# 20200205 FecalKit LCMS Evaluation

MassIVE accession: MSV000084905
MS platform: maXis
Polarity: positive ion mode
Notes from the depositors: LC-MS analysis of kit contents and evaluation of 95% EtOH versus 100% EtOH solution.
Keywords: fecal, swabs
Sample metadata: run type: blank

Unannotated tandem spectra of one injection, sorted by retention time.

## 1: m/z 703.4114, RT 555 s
m/z 181.065 149, 209.064 158, 223.077 144, 249.113 109, 395.256 90, 441.113 99, 484.296 95, 565.247 86, 671.386 702, 672.386 571, 673.383 145, 699.365 120, 701.425 158, 703.411 1000

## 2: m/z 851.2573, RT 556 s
m/z 207.013 254, 223.046 167, 266.988 203, 281.041 495, 299.053 307, 355.061 1000, 356.059 387, 357.064 275, 371.093 975, 372.089 273, 429.080 457, 445.116 582, 446.121 250, 851.254 306

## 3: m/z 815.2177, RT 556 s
m/z 83.056 190, 149.024 259, 203.097 179, 221.065 197, 227.049 179, 237.097 176, 281.039 224, 285.001 207, 295.091 221, 299.048 469, 355.065 1000, 429.090 241, 431.081 207, 813.396 217

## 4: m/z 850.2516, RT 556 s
m/z 207.018 232, 223.046 451, 281.040 201, 297.062 205, 355.059 1000, 356.062 221, 359.014 263, 361.011 155, 371.094 741, 372.096 315, 429.086 223, 445.115 207, 446.118 209, 447.117 169

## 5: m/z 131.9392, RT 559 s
m/z 111.992 115, 114.046 78, 118.918 73, 120.941 59, 121.941 1000, 122.942 44, 123.940 51, 131.939 664

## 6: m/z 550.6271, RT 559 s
m/z 121.078 15, 151.066 17, 212.046 15, 271.117 19, 279.098 16, 293.128 17, 298.338 69, 299.340 59, 329.151 17, 345.155 33, 547.432 19, 547.496 16, 548.613 28, 550.627 1000

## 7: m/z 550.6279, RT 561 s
m/z 237.090 14, 270.230 18, 279.104 14, 284.289 13, 295.301 16, 298.335 101, 299.338 29, 301.072 16, 382.977 13, 547.260 15, 547.438 18, 548.230 15, 548.441 20, 550.627 1000

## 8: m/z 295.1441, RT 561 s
m/z 90.946 280, 123.018 159, 165.073 85, 177.068 85, 179.053 181, 181.065 129, 221.102 144, 235.117 138, 237.097 493, 237.152 81, 256.249 81, 257.978 81, 293.167 151, 295.142 1000

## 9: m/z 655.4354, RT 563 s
m/z 80.917 78, 193.064 78, 225.060 70, 237.087 67, 269.123 78, 311.128 69, 341.143 70, 390.181 71, 445.264 291, 446.271 119, 460.289 281, 637.544 65, 652.338 108, 655.436 1000

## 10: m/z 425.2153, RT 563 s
m/z 80.918 219, 137.033 293, 181.063 174, 184.868 167, 250.099 169, 255.088 121, 267.141 117, 311.124 155, 339.099 198, 365.172 131, 385.232 119, 423.191 221, 423.225 352, 425.211 1000

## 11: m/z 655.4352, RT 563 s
m/z 80.919 37, 138.887 41, 267.109 41, 386.328 39, 418.252 40, 445.265 302, 446.048 38, 446.276 82, 447.279 36, 460.287 292, 461.252 52, 461.294 160, 653.352 83, 655.433 1000

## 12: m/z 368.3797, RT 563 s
m/z 82.915 161, 181.061 173, 195.086 228, 197.060 159, 233.099 203, 237.098 253, 255.105 195, 307.135 125, 311.185 192, 312.317 125, 344.271 153, 366.135 142, 366.370 234, 368.383 1000

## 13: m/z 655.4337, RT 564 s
m/z 80.918 56, 143.024 27, 253.135 26, 267.121 48, 311.133 30, 319.067 27, 417.226 66, 445.265 303, 446.272 50, 460.290 321, 461.295 110, 653.312 56, 653.490 27, 655.436 1000

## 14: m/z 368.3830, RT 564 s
m/z 80.918 145, 101.031 89, 107.942 89, 123.018 104, 145.066 57, 181.062 77, 183.085 59, 195.079 144, 251.107 67, 366.131 84, 366.171 77, 366.246 73, 366.372 79, 368.381 1000

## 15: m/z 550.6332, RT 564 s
m/z 193.063 19, 203.014 15, 221.099 16, 247.040 15, 247.086 16, 251.077 19, 270.230 21, 277.100 15, 297.088 15, 298.334 67, 349.166 18, 352.173 26, 468.933 16, 550.626 1000

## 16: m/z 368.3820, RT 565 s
m/z 80.917 145, 123.014 56, 137.033 69, 179.050 81, 181.071 69, 223.080 113, 235.113 60, 237.099 202, 238.101 54, 253.136 101, 309.160 94, 366.123 58, 366.365 145, 368.381 1000

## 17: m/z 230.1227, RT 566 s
m/z 107.032 46, 147.095 47, 148.065 211, 149.070 74, 162.978 50, 166.138 57, 188.891 61, 189.033 64, 195.045 53, 212.213 47, 230.124 1000

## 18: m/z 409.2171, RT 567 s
m/z 97.073 145, 251.079 211, 291.153 186, 293.122 233, 335.174 186, 349.160 431, 349.230 157, 349.260 138, 368.388 208, 391.209 148, 407.107 226, 407.200 657, 407.306 141, 409.218 1000

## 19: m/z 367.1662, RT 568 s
m/z 80.918 364, 82.913 128, 123.017 238, 124.062 162, 137.035 440, 191.014 270, 198.851 111, 223.080 130, 309.149 165, 365.144 435, 365.185 430, 365.237 150, 365.270 113, 367.161 1000

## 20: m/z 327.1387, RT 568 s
m/z 90.948 817, 109.042 336, 123.095 307, 124.996 781, 136.065 372, 137.036 504, 158.943 351, 183.049 642, 190.886 277, 197.061 679, 253.098 351, 267.107 1000, 267.142 518, 289.061 336

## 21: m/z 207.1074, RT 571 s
m/z 80.918 158, 82.915 52, 83.030 52, 89.029 47, 118.946 47, 124.060 190, 131.026 52, 148.064 232, 165.093 738, 166.077 148, 166.104 92, 170.940 45, 201.171 62, 207.109 1000

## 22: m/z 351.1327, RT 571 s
m/z 90.945 293, 123.016 790, 157.065 251, 181.063 256, 226.938 251, 233.109 230, 237.095 314, 279.098 277, 292.083 251, 293.128 230, 315.135 251, 315.170 361, 349.186 1000, 349.265 361

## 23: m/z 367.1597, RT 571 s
m/z 80.915 225, 123.018 131, 124.024 119, 124.060 133, 140.878 142, 179.047 203, 181.064 252, 183.047 230, 209.057 209, 237.095 248, 311.136 151, 365.148 327, 365.187 360, 367.164 1000

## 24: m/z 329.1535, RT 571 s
m/z 85.069 285, 121.036 263, 137.035 299, 181.064 416, 197.061 1000, 205.024 277, 254.098 306, 255.103 956, 272.108 306, 273.090 328, 309.151 416, 327.136 438, 327.163 861, 327.196 496

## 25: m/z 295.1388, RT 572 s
m/z 80.917 192, 123.016 140, 158.941 153, 165.031 121, 177.071 115, 183.048 103, 226.940 117, 235.120 430, 237.047 91, 237.093 89, 254.274 87, 293.130 149, 293.160 256, 295.142 1000

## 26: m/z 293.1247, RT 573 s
m/z 90.948 246, 93.002 79, 107.945 89, 124.061 151, 158.943 340, 177.068 102, 191.086 97, 195.080 216, 235.075 82, 235.119 253, 247.108 89, 254.090 92, 259.077 141, 293.126 1000

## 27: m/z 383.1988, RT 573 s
m/z 123.017 584, 124.997 241, 177.070 336, 183.043 244, 197.061 295, 209.058 282, 223.080 308, 269.121 219, 311.133 244, 323.127 225, 325.152 229, 381.178 1000, 381.221 263, 383.198 892

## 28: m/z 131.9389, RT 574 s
m/z 96.981 89, 103.923 42, 121.942 1000, 131.938 545

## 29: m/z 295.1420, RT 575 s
m/z 80.918 101, 123.016 78, 158.944 193, 177.067 113, 180.051 89, 181.061 183, 205.070 94, 226.936 218, 237.129 80, 238.097 113, 293.124 234, 293.168 131, 293.187 106, 295.138 1000

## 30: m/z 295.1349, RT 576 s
m/z 80.914 302, 90.946 589, 125.069 326, 158.939 1000, 164.062 318, 169.027 326, 178.070 287, 179.007 287, 179.047 822, 181.064 295, 195.083 697, 208.023 326, 235.080 504, 237.095 636

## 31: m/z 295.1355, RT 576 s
m/z 80.917 70, 90.948 110, 123.016 85, 137.032 110, 163.054 85, 195.080 79, 221.099 113, 226.935 82, 235.080 76, 236.115 92, 237.093 201, 238.097 88, 293.161 256, 295.139 1000

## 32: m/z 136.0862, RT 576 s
m/z 121.065 245, 122.068 66, 136.088 1000

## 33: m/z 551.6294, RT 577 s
m/z 166.091 22, 197.063 24, 209.058 43, 213.037 22, 220.069 22, 261.029 24, 298.336 216, 299.337 27, 325.106 22, 425.199 37, 468.073 26, 489.382 28, 549.565 22, 551.629 1000

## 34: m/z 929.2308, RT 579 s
m/z 159.019 187, 192.988 100, 223.053 227, 239.077 107, 266.983 192, 281.036 136, 299.052 254, 326.123 116, 355.053 223, 371.102 158, 429.091 109, 431.074 102, 481.263 118, 929.233 1000

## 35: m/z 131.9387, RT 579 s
m/z 86.068 156, 103.929 32, 121.941 1000, 122.940 57, 131.938 979

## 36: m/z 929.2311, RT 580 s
m/z 149.040 70, 207.017 62, 237.096 72, 281.041 51, 293.694 58, 341.008 54, 342.005 74, 355.061 119, 358.061 56, 371.090 104, 371.204 56, 441.173 51, 926.290 64, 929.232 1000

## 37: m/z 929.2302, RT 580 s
m/z 223.045 66, 248.974 50, 267.985 62, 281.039 51, 331.107 47, 355.068 106, 356.066 73, 357.057 97, 371.092 75, 372.092 133, 373.092 106, 445.112 70, 927.480 51, 929.229 1000

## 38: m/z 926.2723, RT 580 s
m/z 223.049 602, 281.037 322, 285.001 374, 299.057 360, 341.003 346, 342.006 346, 355.061 1000, 357.063 448, 359.019 381, 371.097 993, 445.106 556, 446.118 482, 891.238 245, 924.273 273

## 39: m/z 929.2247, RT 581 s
m/z 104.972 50, 165.069 51, 245.840 47, 282.044 52, 339.127 73, 371.089 117, 372.099 59, 373.081 63, 430.075 60, 445.123 140, 446.103 92, 520.125 51, 927.283 50, 929.231 1000

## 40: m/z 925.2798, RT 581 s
m/z 223.047 435, 282.949 268, 285.003 305, 301.047 239, 329.117 243, 355.061 1000, 356.060 603, 371.094 833, 373.090 293, 430.090 243, 445.114 485, 446.128 239, 589.342 222, 923.636 234

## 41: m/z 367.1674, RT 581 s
m/z 80.919 148, 123.016 371, 177.068 179, 181.066 184, 193.061 143, 225.053 174, 293.121 156, 307.140 161, 307.184 177, 308.151 138, 309.152 226, 365.145 255, 365.182 348, 367.168 1000

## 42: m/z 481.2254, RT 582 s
m/z 80.917 786, 82.914 480, 82.983 327, 175.019 255, 191.016 260, 193.063 270, 195.080 250, 226.938 327, 233.106 347, 255.055 332, 294.123 270, 295.141 347, 345.762 265, 479.251 1000

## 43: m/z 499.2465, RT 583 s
m/z 120.993 232, 123.018 330, 183.041 255, 191.013 222, 205.029 186, 307.146 209, 330.902 212, 335.115 199, 351.183 177, 385.185 346, 496.251 225, 496.279 252, 497.233 1000, 497.310 412

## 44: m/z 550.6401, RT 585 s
m/z 80.916 132, 137.032 110, 151.011 102, 179.046 138, 191.014 167, 215.026 138, 223.074 130, 235.075 110, 296.320 287, 298.335 1000, 299.339 177, 319.113 108, 323.141 152, 437.207 116

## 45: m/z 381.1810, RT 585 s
m/z 123.017 222, 137.035 274, 179.051 135, 187.981 138, 209.064 377, 211.087 187, 252.115 130, 265.089 173, 267.110 195, 294.129 141, 323.132 271, 379.169 206, 379.203 314, 381.180 1000

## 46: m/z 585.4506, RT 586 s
m/z 80.918 122, 82.915 77, 123.018 96, 196.843 65, 205.102 76, 226.936 85, 293.125 71, 313.055 68, 418.989 67, 492.353 71, 531.266 68, 583.284 136, 583.407 113, 585.445 1000

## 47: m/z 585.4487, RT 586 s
m/z 80.917 59, 123.020 71, 179.084 68, 181.065 70, 190.887 62, 216.907 76, 237.092 84, 529.387 71, 582.360 66, 582.406 59, 583.251 63, 583.299 113, 583.342 115, 585.449 1000

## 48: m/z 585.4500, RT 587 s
m/z 80.917 59, 137.033 61, 164.990 56, 195.081 47, 251.112 84, 293.102 51, 370.998 47, 439.227 52, 457.202 51, 529.382 64, 582.265 49, 583.224 49, 583.274 88, 585.449 1000

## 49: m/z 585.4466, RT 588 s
m/z 101.044 97, 123.017 221, 197.058 105, 251.118 187, 314.148 111, 339.171 175, 393.220 111, 399.232 101, 410.954 121, 471.352 103, 525.268 109, 582.321 115, 583.240 139, 585.448 1000

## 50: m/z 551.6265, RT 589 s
m/z 163.049 37, 287.110 32, 291.148 27, 296.325 46, 298.338 274, 299.343 49, 309.114 28, 323.141 30, 337.030 27, 344.123 35, 508.980 35, 549.235 37, 549.341 31, 551.631 1000

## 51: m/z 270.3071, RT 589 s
m/z 85.069 319, 101.037 355, 109.071 340, 132.963 312, 181.067 596, 185.029 291, 186.205 262, 197.066 461, 211.018 277, 211.085 319, 228.214 312, 230.128 1000, 254.194 270, 267.258 255

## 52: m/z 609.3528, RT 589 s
m/z 80.916 324, 123.015 473, 183.057 317, 226.936 452, 237.098 311, 294.168 365, 319.104 459, 323.170 324, 367.160 412, 381.179 331, 415.127 412, 437.222 317, 606.963 702, 607.322 1000

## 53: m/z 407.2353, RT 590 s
m/z 115.943 256, 123.017 396, 125.004 237, 179.046 329, 235.083 237, 237.141 227, 251.110 517, 321.151 309, 347.212 367, 349.154 396, 405.176 1000, 405.258 314, 405.302 391, 407.241 575

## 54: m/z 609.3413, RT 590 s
m/z 181.067 92, 209.063 81, 216.903 99, 221.067 121, 235.119 116, 299.050 146, 323.131 83, 336.330 83, 356.058 97, 381.227 84, 539.095 91, 568.971 95, 607.314 110, 609.337 1000

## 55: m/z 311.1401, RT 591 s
m/z 80.917 676, 123.019 548, 137.032 279, 142.879 406, 181.064 799, 219.122 210, 237.091 324, 241.987 224, 249.134 237, 251.074 301, 251.122 224, 253.089 283, 309.115 890, 309.155 1000

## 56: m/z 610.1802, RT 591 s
m/z 126.012 553, 237.096 543, 266.985 851, 278.968 904, 341.171 521, 355.061 958, 356.062 723, 404.978 543, 405.224 904, 422.274 596, 555.422 532, 564.953 564, 607.290 1000, 610.182 532

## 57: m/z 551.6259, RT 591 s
m/z 178.076 40, 181.069 31, 221.104 43, 253.096 44, 295.099 36, 298.335 182, 299.338 82, 327.138 39, 333.211 39, 548.620 50, 549.342 55, 549.392 33, 549.833 35, 551.627 1000

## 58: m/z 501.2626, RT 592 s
m/z 134.013 177, 181.065 177, 226.939 360, 235.117 162, 237.096 195, 251.110 183, 263.949 216, 272.928 189, 296.153 162, 313.154 162, 498.242 293, 499.198 229, 499.249 1000, 501.259 756

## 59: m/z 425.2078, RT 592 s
m/z 82.914 221, 90.947 295, 123.015 242, 190.889 191, 193.065 203, 223.074 221, 237.091 191, 293.128 292, 309.113 197, 423.155 269, 423.192 481, 423.224 448, 423.277 248, 425.206 1000

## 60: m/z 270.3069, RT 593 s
m/z 94.010 46, 97.073 47, 123.056 48, 132.962 47, 134.980 69, 181.063 167, 186.203 263, 187.209 53, 197.064 89, 211.076 101, 224.899 43, 227.118 51, 232.963 65, 270.304 1000
